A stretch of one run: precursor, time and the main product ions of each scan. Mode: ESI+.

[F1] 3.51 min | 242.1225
225.2658 <100>
224.1409 <83>
207.2513 <39>
232.8002 <35>
206.2044 <13>
62.0877 <12>
200.1954 <12>
152.1766 <11>
183.0925 <10>
139.0578 <10>

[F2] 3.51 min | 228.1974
228.1961 <100>
210.1853 <40>
95.0855 <38>
193.1582 <33>
109.1009 <32>
175.1480 <26>
97.1011 <12>
125.9426 <11>
176.9785 <11>

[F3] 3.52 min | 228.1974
211.2067 <100>
193.2058 <59>
210.2492 <16>
95.0943 <8>
109.1472 <5>
115.1298 <4>

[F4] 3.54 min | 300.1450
283.2773 <100>
282.2611 <82>
268.2789 <39>
259.0007 <22>
226.1707 <20>
197.2308 <15>
113.0837 <14>
272.3125 <13>
269.2993 <12>
200.0195 <11>

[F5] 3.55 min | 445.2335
429.0878 <100>
363.0325 <21>
428.4309 <20>
408.4944 <8>
341.0898 <7>
386.8229 <7>
429.8206 <6>
384.6799 <5>
410.4038 <5>
166.0582 <4>

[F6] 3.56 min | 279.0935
195.1377 <100>
205.0915 <64>
133.0302 <37>
261.2260 <34>
173.1302 <28>
177.1964 <26>
243.2854 <19>
149.1167 <15>
260.2711 <9>
165.1902 <9>

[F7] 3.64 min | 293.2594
275.2642 <100>
237.1405 <95>
167.1558 <33>
177.2056 <19>
205.1904 <18>
155.0703 <16>
173.2147 <15>
246.9351 <12>
135.0836 <12>
276.1780 <12>

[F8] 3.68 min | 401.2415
343.3225 <100>
383.1001 <86>
340.6695 <37>
211.0977 <25>
367.4345 <24>
269.1873 <20>
315.6670 <17>
325.3059 <16>
285.2739 <15>
392.9321 <15>

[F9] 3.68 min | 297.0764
100.0758 <100>
236.2012 <80>
297.0769 <10>

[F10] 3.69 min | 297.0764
236.2378 <100>
100.1131 <28>
279.3167 <12>

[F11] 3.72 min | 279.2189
195.0938 <100>
89.0503 <40>
173.1915 <39>
177.0831 <31>
132.9848 <26>
217.1619 <13>
235.2130 <5>
151.1774 <4>
129.1231 <3>
205.0610 <3>

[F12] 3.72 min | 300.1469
254.2664 <100>
282.2867 <90>
281.3352 <84>
283.2140 <34>
224.2574 <12>
241.0551 <9>
264.0511 <8>
131.1639 <8>
116.9643 <8>
269.2653 <8>

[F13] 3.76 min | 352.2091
334.3457 <100>
324.1510 <76>
335.2849 <63>
109.1468 <40>
265.1931 <39>
291.2377 <32>
294.9506 <27>
317.2539 <27>
231.2082 <26>
218.1560 <23>

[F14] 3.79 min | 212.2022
142.1794 <100>
178.0425 <67>
171.0034 <55>
166.1298 <52>
136.1472 <49>
180.2319 <37>
148.1228 <28>
126.1567 <19>
155.0770 <15>
100.1076 <11>

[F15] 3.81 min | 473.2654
415.3219 <100>
456.4151 <72>
391.1946 <70>
455.3330 <65>
343.3152 <38>
331.0381 <34>
413.1065 <33>
385.1829 <32>
438.2417 <31>
417.1716 <30>

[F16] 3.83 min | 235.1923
128.9532 <100>
170.0047 <25>
134.1183 <22>
116.9066 <21>

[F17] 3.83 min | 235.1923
151.0803 <100>
133.0561 <39>
173.1799 <22>
89.1090 <12>
85.0630 <7>
189.2061 <7>
109.1251 <6>
165.1531 <5>
129.1377 <4>

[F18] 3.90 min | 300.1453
282.3455 <100>
283.2497 <95>
284.0035 <22>
255.9941 <17>
243.2151 <16>
264.3173 <14>
238.1980 <11>
242.1868 <11>
237.2331 <10>
170.1079 <9>

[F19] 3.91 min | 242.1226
207.2324 <100>
224.2697 <76>
142.1870 <41>
214.1306 <24>
60.0882 <5>
196.0787 <5>

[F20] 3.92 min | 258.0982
258.0970 <100>
114.9544 <2>
158.1449 <2>
104.0842 <2>
143.0141 <2>

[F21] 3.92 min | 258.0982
216.1078 <100>
141.1456 <83>
226.2122 <22>
99.1316 <10>

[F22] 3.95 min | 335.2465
274.1935 <100>
238.2169 <82>
335.2466 <25>
299.2696 <4>

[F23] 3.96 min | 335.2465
274.2309 <100>
299.2804 <16>
238.2531 <10>

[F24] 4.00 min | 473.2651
455.5209 <100>
391.3462 <49>
413.1652 <45>
388.2818 <42>
357.2812 <38>
415.4273 <33>
417.3649 <29>
383.1236 <19>
438.1848 <17>
456.5173 <17>

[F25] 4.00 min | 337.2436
276.1903 <100>
238.2168 <67>
337.2434 <53>
299.2699 <10>
240.2230 <3>

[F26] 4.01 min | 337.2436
276.1739 <100>
299.2251 <19>
238.2895 <17>
275.1935 <11>
319.3068 <5>
300.0918 <3>

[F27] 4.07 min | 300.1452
282.3213 <100>
238.2842 <83>
283.2220 <42>
280.7550 <22>
269.2250 <20>
239.2970 <18>
254.2083 <17>
225.2371 <16>
265.2593 <12>
272.2462 <11>

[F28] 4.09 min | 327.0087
250.9314 <100>
308.3701 <20>
309.2695 <12>
185.1043 <12>
116.0778 <11>
174.9854 <10>
270.3242 <9>
269.1841 <8>
266.0961 <8>
235.2943 <7>

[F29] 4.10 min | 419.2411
149.0316 <100>
127.1094 <82>
293.1998 <69>
275.2844 <59>
402.4202 <42>
337.0179 <39>
269.2125 <38>
401.0641 <35>
375.0924 <34>
303.0281 <18>

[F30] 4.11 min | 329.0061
116.0530 <100>
329.0059 <73>
98.9842 <12>
118.0490 <6>
174.9933 <5>
299.9675 <5>
104.9922 <4>
268.2657 <4>
117.0562 <4>
247.0058 <3>

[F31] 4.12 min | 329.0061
253.0777 <100>
251.0541 <83>
268.2931 <64>
247.0376 <50>
75.0873 <45>
255.3164 <32>
175.1075 <17>
271.1657 <15>
197.1660 <12>
183.0285 <11>

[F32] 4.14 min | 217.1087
173.1325 <100>
199.1746 <77>
155.0593 <58>
111.0768 <17>
158.1127 <17>
157.0100 <8>
89.1156 <5>

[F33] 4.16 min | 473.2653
456.3256 <100>
415.2257 <93>
455.1486 <82>
357.2603 <53>
331.0445 <25>
385.2354 <20>
391.3622 <20>
388.1314 <19>
403.4120 <19>
441.2667 <17>

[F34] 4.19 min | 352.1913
335.3855 <100>
334.1836 <58>
220.1774 <36>
95.1103 <36>
308.0620 <31>
218.2163 <29>
292.0887 <28>
169.1412 <23>
333.2625 <23>
121.0252 <22>

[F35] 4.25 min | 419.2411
293.2755 <100>
402.3639 <97>
275.2601 <87>
401.3848 <80>
361.3036 <76>
149.1389 <75>
411.4575 <66>
336.9841 <45>
318.2983 <33>
400.3484 <30>

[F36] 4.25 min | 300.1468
300.1445 <100>
270.2347 <1>
266.7961 <1>
143.1437 <1>
141.1659 <1>

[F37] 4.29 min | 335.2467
274.1937 <100>
238.2170 <67>
335.2464 <19>
299.2691 <9>

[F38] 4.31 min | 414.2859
397.2676 <100>
357.1816 <17>
256.2877 <12>
395.9716 <6>
260.1782 <6>
225.1217 <5>
195.1069 <5>
337.6832 <4>
180.1669 <4>
324.0805 <4>

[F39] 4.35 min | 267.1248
249.0958 <100>
250.2518 <31>
107.0655 <30>
239.2261 <27>
154.9393 <18>
207.2210 <16>
171.0116 <14>
193.1444 <13>
161.1492 <12>
231.1884 <10>

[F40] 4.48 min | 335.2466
274.1934 <100>
238.2168 <30>
335.2479 <14>
299.2699 <7>

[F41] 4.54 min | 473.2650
456.3702 <100>
454.8336 <74>
391.2795 <64>
415.2190 <55>
413.2082 <51>
431.2768 <45>
429.0415 <38>
399.3820 <28>
265.2358 <25>
323.3788 <24>

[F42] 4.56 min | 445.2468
429.1962 <100>
363.0169 <33>
427.3689 <24>
341.0944 <23>
410.3039 <15>
422.1322 <12>
409.1974 <10>
387.3026 <8>
436.8659 <7>
325.2343 <7>

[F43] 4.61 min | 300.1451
282.2219 <100>
283.2356 <52>
239.1695 <52>
238.2240 <43>
262.2935 <12>
199.0765 <8>
264.3235 <7>
242.0545 <5>
235.2381 <5>
211.1526 <5>

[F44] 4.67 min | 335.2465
274.1933 <100>
238.2166 <21>
335.2498 <11>
299.2704 <3>

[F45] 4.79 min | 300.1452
300.1449 <100>
149.8568 <1>
168.8598 <1>

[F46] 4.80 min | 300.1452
282.3195 <100>
268.2370 <43>
238.1926 <32>
286.7447 <12>
279.8997 <11>
198.1860 <11>
290.8094 <10>
99.1382 <9>
283.2734 <9>
215.1240 <8>

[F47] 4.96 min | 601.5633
301.2774 <100>
584.4105 <24>
541.2567 <21>
517.1382 <15>
542.0684 <12>
519.2000 <12>
556.8535 <11>
514.7775 <8>
459.1378 <8>
416.3710 <8>

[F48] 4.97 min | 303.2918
242.2392 <100>
303.2907 <43>
241.2360 <30>
240.2325 <13>
220.9712 <5>

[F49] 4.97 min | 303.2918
242.2230 <100>
241.2393 <71>
240.2342 <19>

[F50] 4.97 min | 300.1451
300.1447 <100>
109.9859 <1>
146.9114 <1>
170.8915 <1>
294.8260 <1>
102.0438 <1>
101.9971 <1>
205.8204 <1>
97.8664 <1>

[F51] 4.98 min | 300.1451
256.2789 <100>
282.1178 <96>
99.1141 <86>
254.3031 <40>
264.1778 <37>
152.1166 <37>
257.0154 <29>
253.2282 <26>
212.1831 <21>
169.1724 <21>

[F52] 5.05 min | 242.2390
241.2361 <100>
242.2389 <36>
242.1212 <19>
242.0874 <2>
242.1759 <1>
241.1885 <1>

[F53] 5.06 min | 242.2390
225.1454 <100>
224.2549 <96>
207.1399 <52>
181.9490 <24>
170.0709 <12>
165.0841 <11>
153.1968 <10>
184.1949 <10>
197.9814 <6>
80.9503 <3>

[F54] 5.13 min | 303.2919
242.2392 <100>
303.2906 <44>
241.2362 <31>
240.2323 <17>
220.9716 <7>

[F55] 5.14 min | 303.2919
242.2285 <100>
241.2291 <39>
240.2050 <18>

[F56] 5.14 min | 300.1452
300.1449 <100>
90.0549 <3>
282.2412 <2>
242.8331 <1>
175.9576 <1>
253.7368 <1>
143.9931 <1>
123.9793 <1>
113.9524 <1>

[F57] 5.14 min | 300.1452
282.2926 <100>
90.0612 <24>
283.1887 <17>
256.2479 <8>
200.2252 <8>
199.1797 <7>
268.2942 <6>
254.2915 <5>
238.2070 <3>

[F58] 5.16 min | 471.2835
411.2787 <100>
413.3598 <84>
342.0551 <79>
454.4007 <74>
410.4221 <60>
412.7499 <52>
393.4491 <48>
353.2988 <29>
425.4101 <26>
392.8401 <24>

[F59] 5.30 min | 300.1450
300.1451 <100>
192.1397 <1>
232.9843 <1>
256.1998 <1>
135.0934 <1>
273.3414 <1>
161.1501 <1>
121.9745 <1>
119.0272 <1>
180.0052 <1>

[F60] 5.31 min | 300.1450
283.3102 <100>
227.1432 <23>
239.1241 <8>
222.2460 <8>
171.9575 <8>
241.1212 <8>
72.0739 <8>
199.0848 <6>
259.0566 <5>
240.2365 <4>

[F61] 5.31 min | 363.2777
266.2480 <100>
302.2248 <92>
363.2764 <22>
327.3015 <4>

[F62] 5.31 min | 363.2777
302.2634 <100>
266.2358 <16>
327.3342 <15>
247.1566 <5>

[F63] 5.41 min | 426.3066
409.3362 <100>
297.1799 <19>
408.7015 <12>
103.0878 <8>
245.2444 <7>
201.1386 <6>
235.1246 <4>

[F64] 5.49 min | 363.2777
266.2482 <100>
302.2249 <41>
363.2777 <15>
327.3014 <7>

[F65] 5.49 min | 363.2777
302.2131 <100>
327.3027 <45>
266.2621 <29>
247.1692 <4>
99.0860 <3>

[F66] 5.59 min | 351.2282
333.3274 <100>
171.1802 <94>
172.1713 <59>
319.3804 <48>
217.8376 <43>
292.1980 <32>
143.0795 <32>
334.2680 <27>
293.2289 <27>
207.2115 <23>

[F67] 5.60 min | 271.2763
240.2324 <100>
271.2746 <70>
254.2481 <15>

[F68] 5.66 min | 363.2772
266.2481 <100>
302.2248 <61>
363.2780 <15>
327.3004 <10>

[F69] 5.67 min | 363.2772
302.2061 <100>
327.2576 <45>
266.2645 <14>

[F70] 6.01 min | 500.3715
102.1279 <100>
359.2572 <14>
131.0853 <4>

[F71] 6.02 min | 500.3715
359.2376 <100>
482.1912 <13>
399.2222 <11>
483.2462 <11>
414.8178 <5>

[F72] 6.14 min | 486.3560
469.4288 <100>
399.2885 <62>
468.4653 <18>
360.3929 <3>

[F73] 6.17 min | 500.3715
102.1278 <100>
324.0158 <6>
144.8775 <6>
372.3510 <6>
404.6631 <6>
332.7167 <6>
235.2140 <6>
104.9099 <5>

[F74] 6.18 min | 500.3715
483.3929 <100>
359.2747 <94>
482.3985 <56>
399.3018 <26>
444.0283 <25>
335.3965 <20>
357.2688 <18>
419.1882 <18>
414.8882 <15>
328.1978 <14>

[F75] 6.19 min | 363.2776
302.2250 <100>
266.2483 <25>
363.2784 <13>
327.3022 <5>

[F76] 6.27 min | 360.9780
360.9783 <100>
116.0531 <51>
231.9712 <27>
229.9734 <7>
118.0488 <4>
117.0567 <4>
241.9673 <3>
285.0341 <3>
230.9768 <2>

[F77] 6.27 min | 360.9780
116.0282 <100>
325.3611 <77>
286.3116 <51>
117.0073 <31>
259.0663 <28>
213.9648 <24>
342.3620 <24>
289.1451 <18>
283.9262 <15>
88.0316 <14>

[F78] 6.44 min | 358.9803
283.2724 <100>
340.3971 <45>
313.3013 <32>
341.4190 <27>
295.2701 <24>
133.0354 <22>
165.1948 <17>
301.1218 <12>
299.1410 <12>
321.1316 <9>

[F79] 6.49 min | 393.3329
375.3484 <100>
332.7785 <54>
155.1054 <49>
280.2672 <36>
149.0727 <32>
165.1679 <28>
239.2242 <27>
234.2885 <21>
311.2812 <18>
169.0872 <17>

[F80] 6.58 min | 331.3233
270.2706 <100>
269.2674 <30>
268.2643 <13>

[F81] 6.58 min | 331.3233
269.3305 <100>
270.3062 <38>
268.3377 <16>

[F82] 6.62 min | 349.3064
149.0384 <100>
233.1633 <65>
330.7395 <59>
151.1269 <55>
264.2040 <53>
247.1451 <50>
291.2991 <30>
145.1932 <26>
284.7827 <25>
305.2085 <25>

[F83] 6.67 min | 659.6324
642.4531 <100>
516.4385 <52>
460.4897 <43>
557.3097 <39>
343.3453 <30>
382.3274 <30>
599.8743 <23>
330.3846 <22>
615.2280 <21>
583.5724 <21>

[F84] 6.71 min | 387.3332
329.3602 <100>
369.3279 <20>
327.1640 <13>
328.2435 <11>
331.2679 <4>
133.1741 <4>
351.4281 <3>
370.3247 <3>

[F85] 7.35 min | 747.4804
730.4629 <100>
548.2520 <90>
372.7911 <31>
663.8699 <20>
687.8184 <19>
686.7532 <17>
703.0492 <16>
477.4383 <13>
536.4339 <12>
553.3723 <12>

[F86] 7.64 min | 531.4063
184.0735 <100>
185.0772 <38>
186.0779 <26>
104.1070 <5>

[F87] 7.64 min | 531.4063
184.0647 <100>
512.4706 <74>
513.4507 <37>
185.0624 <33>
186.0668 <10>

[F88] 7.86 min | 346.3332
135.1237 <100>
121.1056 <57>
149.1423 <41>
172.1719 <39>
156.1699 <35>
157.1532 <28>
97.1011 <26>
286.3380 <25>
96.1198 <22>
173.1588 <21>

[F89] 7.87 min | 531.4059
184.0737 <100>
104.1072 <43>
185.0773 <25>
512.3930 <11>
105.1104 <10>
531.4064 <5>
186.0781 <4>

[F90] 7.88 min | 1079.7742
492.3083 <100>
104.1071 <65>
551.3820 <43>
146.9820 <4>

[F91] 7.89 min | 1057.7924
529.4006 <100>
184.0738 <72>
104.1072 <53>
511.3899 <14>

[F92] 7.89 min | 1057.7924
529.6808 <100>
632.5586 <40>
511.4581 <22>
528.7080 <9>
543.4508 <8>

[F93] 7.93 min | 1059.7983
184.0736 <100>
104.1071 <76>
530.4033 <62>
529.3998 <40>
531.4064 <39>
185.0771 <16>
105.1104 <13>
512.3922 <7>
511.3901 <6>
186.0787 <6>

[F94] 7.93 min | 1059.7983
530.4554 <100>
529.4388 <81>
531.4503 <42>
633.5735 <26>
632.5801 <17>
512.4571 <15>
634.5827 <14>
511.4702 <11>
544.4986 <6>
513.4703 <5>

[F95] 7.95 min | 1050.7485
184.0738 <100>
104.1072 <75>
529.4004 <58>
522.3565 <58>
511.3892 <9>
504.3453 <8>
258.1115 <3>

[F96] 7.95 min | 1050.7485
529.3959 <100>
522.3307 <95>
632.4902 <26>
625.4434 <19>
511.3626 <14>
504.3232 <14>
543.3751 <8>
536.3761 <8>
528.4653 <5>
523.3916 <3>

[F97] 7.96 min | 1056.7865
184.0737 <100>
104.1071 <73>
529.4003 <73>
528.3939 <71>
510.3834 <9>
511.3911 <7>
258.1095 <3>
345.3257 <3>

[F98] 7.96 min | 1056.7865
529.4515 <100>
528.4433 <99>
632.5942 <23>
631.5758 <22>
511.4340 <18>
510.4432 <13>
542.4993 <8>
543.4463 <5>
527.5107 <3>

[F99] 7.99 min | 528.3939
184.0736 <100>
104.1071 <40>
511.3918 <9>
470.2620 <7>
510.3868 <6>
358.0246 <4>
344.9720 <4>
324.0382 <4>
291.0617 <3>

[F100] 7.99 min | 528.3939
510.4474 <100>
184.0865 <32>
511.4723 <18>

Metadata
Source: Homo sapiens
Acquired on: LTQ Orbitrap Velos
Preparation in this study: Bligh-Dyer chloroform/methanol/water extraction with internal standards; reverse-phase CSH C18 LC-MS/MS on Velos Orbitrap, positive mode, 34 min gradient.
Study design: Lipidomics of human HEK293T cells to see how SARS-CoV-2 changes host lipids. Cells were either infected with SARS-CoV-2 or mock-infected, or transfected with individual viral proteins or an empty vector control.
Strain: HEK293T
Time: 48 h
Material: cells
Treatment: viral protein NSP10 plasmid
Data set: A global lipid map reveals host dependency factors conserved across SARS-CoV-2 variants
